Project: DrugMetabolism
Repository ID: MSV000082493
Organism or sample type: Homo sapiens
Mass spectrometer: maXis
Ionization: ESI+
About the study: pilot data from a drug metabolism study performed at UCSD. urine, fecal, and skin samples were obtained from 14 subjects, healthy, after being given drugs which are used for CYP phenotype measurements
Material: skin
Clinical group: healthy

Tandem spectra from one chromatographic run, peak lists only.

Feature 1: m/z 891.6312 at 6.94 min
99.075	27
101.092	24
115.073	24
117.088	53
157.122	28
175.129	51
186.121	59
215.144	61
233.174	56
244.166	100
264.181	27
273.188	70
291.222	25
302.206	74
302.710	29
331.228	51
360.253	23
389.263	36
447.292	38
505.338	38
563.381	34
621.413	42
679.463	33
680.462	25
737.501	46
887.601	31
888.106	39
888.600	24

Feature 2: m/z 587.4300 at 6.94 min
87.037	20
97.052	9
99.075	31
108.082	88
115.071	38
116.073	12
117.088	100
137.103	99
155.077	10
157.118	22
166.126	65
173.115	14
175.131	54
227.225	10
232.113	11
233.172	18
255.124	10
291.211	13
296.221	10
297.194	10
297.282	27
311.304	10
345.125	11
368.266	14
425.314	10
483.349	19
544.953	10
558.015	21

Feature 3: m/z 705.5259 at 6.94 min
115.968	6
117.087	32
159.133	15
166.128	13
173.150	19
174.122	8
175.132	30
181.079	8
203.164	12
206.082	7
233.172	23
283.264	22
303.215	7
311.300	7
319.191	8
327.676	7
349.224	8
357.714	8
365.137	100
366.136	22
432.000	6
435.311	6
496.340	10
552.309	7
575.378	8
597.306	6
619.455	7
703.509	7

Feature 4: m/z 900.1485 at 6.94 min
99.078	11
101.091	9
115.070	9
117.085	10
157.120	10
206.143	11
216.150	8
234.174	9
244.168	19
251.130	9
264.181	7
299.104	7
360.241	10
389.249	10
445.271	11
447.299	9
467.289	7
505.330	8
563.370	21
621.412	18
622.432	7
679.458	14
680.463	10
737.510	24
793.541	7
795.529	12
796.559	14
900.141	100

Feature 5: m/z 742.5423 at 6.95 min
87.039	14
99.076	24
101.092	15
108.082	39
115.071	29
117.087	100
118.091	9
137.103	32
157.119	17
159.137	6
166.126	29
173.116	7
175.131	84
176.135	9
195.147	13
204.152	15
224.169	9
231.158	4
233.174	53
234.179	8
262.194	6
291.216	20
349.260	10
367.271	4
407.298	6
425.313	4
483.355	6
599.435	5

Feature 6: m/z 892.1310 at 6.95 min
99.077	19
115.071	18
117.087	35
157.119	50
175.133	45
186.123	53
206.140	20
215.146	19
233.175	21
235.159	24
244.165	68
273.185	100
291.219	31
302.208	32
302.708	21
331.226	34
389.249	30
447.301	38
505.338	41
506.337	17
563.382	42
619.402	17
621.421	32
622.426	27
679.461	50
737.504	36
795.540	36
853.584	37

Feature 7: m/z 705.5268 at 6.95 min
87.039	10
101.094	8
103.093	8
115.072	9
115.109	35
116.115	13
117.087	95
118.091	7
137.105	18
159.146	7
166.129	10
173.127	7
173.153	82
174.158	9
175.132	67
232.193	7
233.175	47
283.269	21
311.293	10
349.257	16
365.136	100
366.140	19
367.270	12
407.299	8
505.309	7
647.625	7
702.523	9
703.542	9

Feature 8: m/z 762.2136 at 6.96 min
87.039	13
99.076	21
108.084	17
115.072	20
117.088	100
137.105	49
157.120	38
166.127	35
175.131	92
176.131	16
186.121	21
193.769	12
195.149	17
204.151	23
213.120	17
215.141	14
232.115	25
233.175	33
261.135	13
262.136	11
290.154	12
290.844	22
291.218	45
364.245	15
409.772	16
496.837	13
523.385	13
554.368	18

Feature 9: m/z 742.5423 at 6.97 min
87.038	12
99.076	20
101.092	17
108.082	36
115.071	31
117.087	100
118.091	8
137.104	31
157.120	24
159.136	8
166.125	28
173.115	5
175.132	86
195.147	12
204.152	11
224.170	5
231.157	6
233.174	56
234.178	8
262.195	9
291.216	26
349.258	13
367.269	6
407.297	7
425.312	6
483.353	7
541.398	5
599.435	6

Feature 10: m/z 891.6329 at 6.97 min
99.078	50
101.090	34
115.071	55
117.088	79
157.100	67
157.121	69
175.131	100
186.121	91
206.140	38
215.145	91
233.174	86
244.166	83
273.186	99
302.208	64
302.710	59
331.228	49
360.251	35
447.297	72
505.341	58
563.371	60
621.419	74
679.460	76
737.502	80
738.506	33
795.545	58
853.588	44
854.583	33
888.099	60

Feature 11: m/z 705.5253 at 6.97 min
99.073	8
101.085	8
108.083	7
115.071	11
115.107	31
117.087	100
146.107	8
173.151	24
174.156	6
175.130	37
227.198	8
231.156	6
231.177	5
231.193	9
233.174	24
283.264	10
289.244	5
291.155	7
291.217	6
292.216	5
310.233	5
349.259	7
365.135	52
366.142	13
367.265	6
386.219	5
392.173	5
624.213	5

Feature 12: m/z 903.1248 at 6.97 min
99.074	2
101.093	1
117.084	2
157.107	1
175.131	3
186.125	3
206.138	2
215.145	2
233.177	3
244.165	2
245.166	2
313.208	2
331.209	1
331.723	2
349.256	2
505.325	3
621.441	2
622.422	1
679.455	3
738.501	2
776.835	1
795.527	1
900.149	12
900.648	8
901.150	6
901.424	1
901.621	5
903.123	100

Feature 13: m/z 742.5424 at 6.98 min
87.039	13
99.076	20
101.092	16
108.081	40
115.071	31
117.087	100
118.089	9
137.104	36
157.120	13
159.135	9
166.125	30
173.116	9
175.131	84
176.133	9
195.147	15
204.153	12
224.170	7
233.174	54
234.178	7
262.192	5
291.216	22
292.219	5
349.259	13
367.268	5
407.299	6
425.311	6
483.353	7
541.399	4

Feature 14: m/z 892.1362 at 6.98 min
99.076	29
101.091	36
117.087	86
157.121	23
175.131	62
186.123	73
206.137	30
215.143	48
233.173	48
244.164	52
273.189	100
291.214	23
302.207	30
331.225	29
360.252	31
389.250	28
447.299	24
505.334	68
506.333	22
561.359	24
563.373	37
621.410	42
679.459	31
680.463	22
737.508	43
795.542	56
853.592	34
854.593	24

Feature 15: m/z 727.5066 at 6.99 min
115.108	12
117.085	5
166.127	4
173.154	10
175.130	4
215.146	6
272.187	4
272.695	5
280.854	3
301.715	4
309.280	23
311.296	12
315.278	4
469.748	3
597.308	3
607.401	4
664.456	7
704.932	4
720.987	4
723.400	4
724.593	5
725.032	12
725.166	5
725.543	13
725.584	15
725.804	5
725.850	4
727.508	100

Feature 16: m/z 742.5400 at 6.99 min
87.039	12
99.076	16
101.092	14
108.082	36
115.071	24
117.087	100
118.090	7
137.103	26
157.119	13
159.137	8
166.126	27
173.117	5
175.131	83
176.135	7
195.148	15
204.152	13
224.169	5
231.159	8
233.173	58
234.178	8
262.195	7
291.217	20
292.219	6
349.258	12
407.299	7
425.313	6
465.340	6
541.390	6

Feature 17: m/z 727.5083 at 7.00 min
115.107	2
117.086	9
137.100	2
173.152	4
175.131	4
214.156	3
224.169	3
231.197	2
233.173	4
243.182	4
309.279	18
311.209	2
311.293	6
371.050	2
495.183	2
496.266	4
551.332	3
553.337	2
607.371	3
608.382	2
664.458	5
665.453	4
685.437	2
724.543	3
725.032	6
725.532	5
725.587	8
727.506	100

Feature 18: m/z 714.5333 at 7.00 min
81.026	22
115.107	59
117.087	32
173.153	100
174.154	17
175.130	51
185.132	38
214.156	41
231.190	35
233.174	36
243.169	16
269.755	14
272.193	21
272.697	17
273.210	18
279.203	24
289.234	15
300.375	14
311.229	12
330.745	14
388.264	13
429.284	16
447.288	13
540.263	13
679.468	20
697.186	15
711.423	15
711.593	20

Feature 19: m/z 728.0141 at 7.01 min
99.111	4
117.090	7
174.160	4
175.132	6
214.156	5
221.145	4
231.197	6
233.171	7
272.710	4
292.215	5
309.281	8
311.291	13
387.190	4
456.323	4
491.987	4
496.290	5
665.458	6
666.451	4
666.514	4
685.443	6
686.444	4
720.170	4
725.023	12
725.443	4
725.509	8
725.590	17
726.022	4
728.008	100

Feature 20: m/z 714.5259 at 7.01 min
81.023	14
99.071	12
115.108	73
117.087	34
137.107	23
173.153	100
175.131	58
185.131	15
191.174	12
206.131	14
214.155	47
215.140	19
231.195	30
233.180	21
243.178	63
272.196	15
298.740	15
307.256	12
429.277	24
487.323	15
543.394	21
554.627	12
559.259	14
601.441	18
603.408	15
621.439	12
710.597	17
711.554	22

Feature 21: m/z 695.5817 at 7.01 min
101.092	2
108.083	5
115.074	3
117.089	9
133.093	2
137.102	4
157.125	2
177.119	2
204.155	3
224.161	2
243.220	2
260.856	3
267.172	3
269.256	4
311.190	2
311.298	4
313.208	4
331.220	2
358.201	3
383.191	2
416.747	2
554.346	2
568.054	2
660.672	2
692.632	3
693.473	2
693.516	2
695.579	100

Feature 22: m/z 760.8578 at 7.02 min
99.076	45
101.092	26
108.083	41
115.073	28
117.088	84
137.103	32
175.131	100
186.122	29
195.148	29
204.152	25
233.174	61
291.215	28
380.747	41
389.253	23
409.265	42
409.772	24
438.290	41
438.791	30
447.292	35
467.308	48
467.809	35
496.330	53
496.831	37
525.340	31
525.851	33
554.370	34
583.893	24
621.419	24

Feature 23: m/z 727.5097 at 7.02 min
99.079	2
101.086	3
108.080	4
115.108	3
123.072	4
127.140	3
133.082	2
185.135	2
246.143	3
309.283	10
311.290	5
367.100	2
395.207	2
552.334	4
557.211	2
608.373	3
661.766	3
664.452	6
666.463	2
716.513	4
719.623	3
721.608	3
724.802	4
725.038	12
725.521	10
725.594	18
725.835	4
727.504	100

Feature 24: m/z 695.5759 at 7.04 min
108.081	4
117.088	5
135.113	2
166.129	2
185.114	2
195.147	2
215.152	2
227.141	2
273.186	2
277.120	2
286.861	4
302.212	2
309.278	3
332.748	2
342.219	4
351.220	2
400.914	3
409.370	2
439.301	2
479.354	2
495.323	3
497.320	2
561.474	2
660.680	2
692.614	2
693.559	5
693.622	3
695.580	100

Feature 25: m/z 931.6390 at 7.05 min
87.041	5
101.107	4
115.071	7
157.117	4
175.133	6
215.144	7
233.174	6
282.213	4
290.150	7
291.218	4
302.206	6
303.222	5
323.902	4
349.254	4
365.131	5
491.811	5
541.453	7
563.382	6
797.597	5
911.599	4
919.663	4
927.633	4
927.717	5
928.161	6
928.651	6
929.166	11
929.678	8
931.647	100

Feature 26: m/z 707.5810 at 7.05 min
99.077	5
101.093	4
108.081	6
115.109	12
117.087	22
137.098	4
145.120	4
166.128	4
173.149	12
175.131	18
176.139	5
186.121	4
194.100	4
195.147	5
233.177	16
283.271	3
311.293	6
312.299	5
337.111	9
365.134	63
365.189	4
366.141	10
523.385	4
525.386	4
577.515	4
685.019	4
688.674	4
707.579	100

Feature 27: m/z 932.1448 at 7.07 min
81.026	8
102.109	4
115.071	4
117.086	4
175.130	10
215.141	4
262.201	6
273.197	7
331.233	5
337.096	6
392.758	4
417.256	4
477.230	4
514.369	4
561.347	5
609.926	4
648.416	4
680.474	4
798.486	4
892.628	4
895.828	4
928.157	6
928.677	7
929.158	22
929.670	19
930.155	10
930.640	57
932.148	100

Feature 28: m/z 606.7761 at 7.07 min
117.088	100
137.105	37
153.158	17
166.127	17
175.077	22
204.154	22
219.135	17
225.040	17
232.135	30
233.176	26
261.122	22
286.987	24
291.191	16
295.073	23
295.154	23
297.104	21
322.248	29
352.255	18
354.200	21
365.139	31
371.835	17
408.256	18
411.362	26
460.322	18
483.357	19
565.400	19
593.326	17
603.484	23

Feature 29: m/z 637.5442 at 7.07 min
112.118	6
115.069	7
175.128	7
187.000	7
193.770	9
214.149	6
218.139	7
237.150	6
258.229	6
259.170	6
263.080	8
270.878	7
280.166	7
283.262	11
325.197	12
337.110	12
354.213	6
357.201	7
366.139	6
371.046	7
399.937	7
407.340	6
420.402	8
445.233	6
634.551	9
634.724	8
635.561	10
637.535	100

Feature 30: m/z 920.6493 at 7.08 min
99.075	27
117.087	42
157.116	23
175.133	31
186.123	35
214.134	23
215.143	32
233.172	26
243.158	39
244.165	37
264.179	27
272.181	32
301.196	20
302.206	19
302.714	19
331.228	33
360.255	24
503.322	28
563.376	29
621.420	26
679.457	21
795.551	22
911.610	19
916.616	61
917.122	100
917.624	36
917.702	32
918.139	22

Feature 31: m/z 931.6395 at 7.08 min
115.066	3
157.122	8
175.132	4
219.180	3
233.174	4
244.167	7
273.189	5
291.218	3
347.727	4
360.251	4
381.283	3
447.291	5
487.289	3
503.364	3
505.350	7
562.358	3
563.385	5
642.437	3
679.457	4
795.548	8
796.551	3
854.583	3
868.053	3
927.689	5
928.656	9
929.159	21
929.665	16
931.642	100

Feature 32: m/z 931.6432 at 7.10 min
81.025	4
157.107	2
157.125	2
186.124	5
233.172	2
244.166	2
331.748	2
389.262	3
390.181	3
418.284	2
439.272	2
505.333	2
564.393	2
621.431	2
622.420	2
638.104	3
679.459	2
737.506	3
795.547	2
898.573	3
912.640	2
928.125	4
928.195	3
928.626	3
929.164	12
929.577	3
929.663	16
931.643	100

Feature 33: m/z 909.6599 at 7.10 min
75.038	13
99.075	18
101.092	12
108.078	12
115.073	34
117.087	50
137.101	19
157.113	14
157.135	19
159.137	37
166.134	15
175.131	74
195.145	27
229.141	17
233.173	100
234.181	16
262.192	32
291.217	48
291.715	18
320.243	15
350.262	13
389.259	14
425.309	21
474.352	13
483.359	19
591.385	13
773.560	21
774.566	12

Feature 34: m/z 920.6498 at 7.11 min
99.074	36
101.092	49
115.071	40
117.087	100
157.118	49
175.134	77
186.122	41
214.137	28
215.145	31
243.158	30
244.163	75
273.187	85
302.211	83
359.245	28
360.253	43
389.267	32
418.289	30
505.336	29
563.386	37
621.423	31
679.465	72
680.459	35
737.507	29
795.553	47
916.620	87
917.121	96
917.627	61
918.126	28

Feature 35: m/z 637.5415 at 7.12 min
111.056	6
147.108	7
175.134	9
191.017	6
215.147	7
217.099	8
233.170	6
248.052	8
273.190	5
283.268	7
284.267	5
311.290	6
321.127	5
323.192	6
325.207	10
337.101	8
349.203	6
409.182	7
409.371	6
474.432	6
563.376	10
618.367	6
633.750	6
634.086	11
634.572	11
635.521	12
635.555	6
637.539	100

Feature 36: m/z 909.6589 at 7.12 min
87.041	14
99.075	25
101.095	16
108.080	32
115.071	28
117.087	100
133.083	12
137.104	30
157.121	47
166.117	16
175.132	51
204.155	26
229.142	17
233.174	98
262.197	18
271.204	12
271.700	14
291.217	34
320.739	26
321.245	15
407.301	16
425.309	21
426.313	16
541.387	13
581.430	13
657.489	21
715.510	13
765.507	11

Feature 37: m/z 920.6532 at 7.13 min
101.093	37
117.087	79
157.121	32
159.134	29
175.129	51
186.124	77
206.138	31
215.145	65
233.174	38
244.166	41
273.184	96
302.210	100
302.710	42
331.225	31
389.262	40
447.299	33
563.392	37
621.419	51
622.425	29
679.456	41
737.503	57
796.552	30
853.584	31
911.640	32
916.623	50
917.125	91
917.621	31
917.652	32

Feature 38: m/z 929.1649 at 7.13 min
101.095	21
117.088	82
159.137	17
177.115	33
215.146	37
224.069	21
233.164	22
264.187	17
264.209	21
273.181	30
310.208	19
389.250	27
399.295	15
418.290	24
447.295	32
503.329	33
505.334	28
563.374	51
592.410	16
621.415	42
622.024	20
679.416	19
679.453	43
788.809	22
795.559	31
796.510	17
922.649	16
929.166	100

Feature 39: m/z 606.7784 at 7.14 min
87.038	14
99.072	9
108.081	7
115.072	28
117.087	100
137.100	13
157.120	7
158.122	6
166.125	18
175.136	22
193.776	7
194.986	9
204.150	6
229.155	8
231.145	10
233.174	12
237.069	7
265.144	6
267.127	7
273.192	7
282.284	7
283.269	9
285.217	6
310.313	10
323.015	6
328.065	6
349.271	7
604.495	10

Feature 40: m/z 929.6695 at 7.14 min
115.072	13
117.087	30
157.120	37
186.122	40
206.135	15
233.173	15
273.188	12
302.210	20
349.267	10
360.262	18
387.232	11
389.263	13
505.332	31
563.383	17
621.426	24
629.088	10
648.391	10
679.461	29
680.466	11
735.486	10
737.494	24
795.540	19
853.585	21
891.010	11
911.614	14
926.694	31
928.155	16
929.673	100

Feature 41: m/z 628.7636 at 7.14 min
98.060	9
99.074	34
108.082	14
117.089	12
137.094	9
175.098	10
175.129	11
176.136	12
195.104	20
213.125	19
215.146	8
233.177	9
247.825	15
249.054	9
252.157	9
283.262	11
291.154	9
307.147	8
310.195	8
335.171	9
350.899	9
438.296	11
597.329	17
621.390	9
625.040	9
625.441	9
626.447	11
628.761	100

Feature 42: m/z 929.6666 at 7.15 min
117.089	13
157.121	12
175.130	17
186.124	18
272.190	10
273.182	36
287.074	10
291.229	11
309.227	9
331.225	10
380.778	11
426.313	10
447.298	21
505.345	15
563.395	13
564.392	15
621.431	16
679.456	44
737.493	15
738.508	10
738.769	9
795.539	23
853.583	24
921.146	12
925.716	13
927.201	10
928.166	10
929.670	100

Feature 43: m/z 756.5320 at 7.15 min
99.077	49
101.091	35
115.070	25
117.088	50
175.129	49
244.164	31
247.831	34
273.184	25
305.873	27
351.222	35
363.912	30
390.257	28
409.270	45
438.289	61
438.794	42
447.292	41
467.319	25
467.810	25
496.333	37
525.356	33
525.853	27
526.348	24
554.375	28
612.423	29
737.512	42
753.623	100
754.626	59
756.526	94

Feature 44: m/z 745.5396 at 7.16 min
87.039	15
99.077	32
101.092	12
108.082	47
115.072	32
117.087	100
118.092	9
137.104	41
157.120	18
159.135	11
166.125	44
173.114	8
175.131	75
176.139	9
195.149	17
204.150	10
215.162	8
224.171	11
233.173	41
234.177	11
262.193	10
273.195	9
291.217	16
349.255	10
447.293	9
483.353	8
505.336	9
737.500	10

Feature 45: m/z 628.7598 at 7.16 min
133.082	5
137.105	11
174.072	11
194.771	6
213.783	6
216.029	5
233.104	5
247.830	5
260.131	5
261.134	6
267.175	5
273.189	5
286.869	6
291.845	6
319.169	8
319.680	6
357.200	7
357.711	9
380.254	9
384.100	6
415.743	7
424.267	5
447.304	6
474.283	6
554.927	5
621.417	7
625.525	8
628.763	100

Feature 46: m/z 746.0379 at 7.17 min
87.039	19
99.076	26
101.091	24
108.082	53
115.072	44
117.087	93
118.090	12
137.104	27
157.121	25
166.127	20
175.131	100
186.122	14
195.148	20
195.803	12
204.153	11
215.146	18
233.175	56
234.178	8
244.168	7
291.217	21
349.260	11
389.253	7
407.300	11
483.357	8
563.384	10
621.416	9
622.424	7
737.505	7

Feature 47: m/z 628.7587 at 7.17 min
108.081	14
115.069	18
155.082	12
166.127	16
175.132	10
186.121	14
193.779	10
213.120	11
215.160	12
232.111	19
233.178	11
261.137	10
267.017	10
273.189	12
290.155	10
319.181	20
325.218	9
357.708	10
371.240	10
386.238	10
386.710	10
437.292	10
467.309	10
561.362	10
597.313	11
619.432	10
625.530	11
628.763	100

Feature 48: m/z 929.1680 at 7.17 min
99.076	24
157.124	29
159.131	19
175.128	23
186.122	56
235.165	18
273.189	27
349.271	15
389.251	20
447.291	21
505.327	28
506.347	29
563.376	45
621.418	46
679.466	37
680.468	15
737.507	30
738.493	17
757.053	17
795.546	32
796.554	16
853.581	39
891.974	16
911.621	15
926.672	17
927.212	17
927.632	14
929.169	100

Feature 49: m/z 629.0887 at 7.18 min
99.075	6
137.106	8
157.128	7
174.069	6
186.123	8
194.773	8
204.150	9
213.117	5
232.113	8
249.062	7
271.163	5
283.261	10
291.215	8
327.184	6
329.702	6
342.219	6
347.133	6
353.234	5
366.152	7
386.211	6
409.276	7
447.293	6
481.232	5
597.307	7
621.413	7
625.518	6
626.021	5
629.092	100

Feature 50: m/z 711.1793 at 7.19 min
87.040	7
99.076	8
117.086	19
157.116	9
159.143	6
175.132	38
186.120	7
195.150	17
215.151	8
233.175	15
264.183	6
267.824	6
273.188	10
291.211	10
337.912	6
357.708	8
365.137	66
366.143	15
380.265	9
389.249	8
421.339	7
599.524	6
707.451	6
707.488	10
707.576	35
707.630	8
708.584	26
709.592	100

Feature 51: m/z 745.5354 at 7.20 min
87.040	14
99.078	18
101.092	13
108.082	35
115.070	30
115.107	9
117.087	100
137.103	40
157.122	22
159.135	13
166.126	26
173.151	15
175.131	85
176.137	12
186.121	10
195.148	15
204.153	17
214.153	14
215.144	9
224.169	10
231.197	9
233.174	52
262.200	11
291.217	16
371.245	10
505.332	9
563.380	11
737.510	10
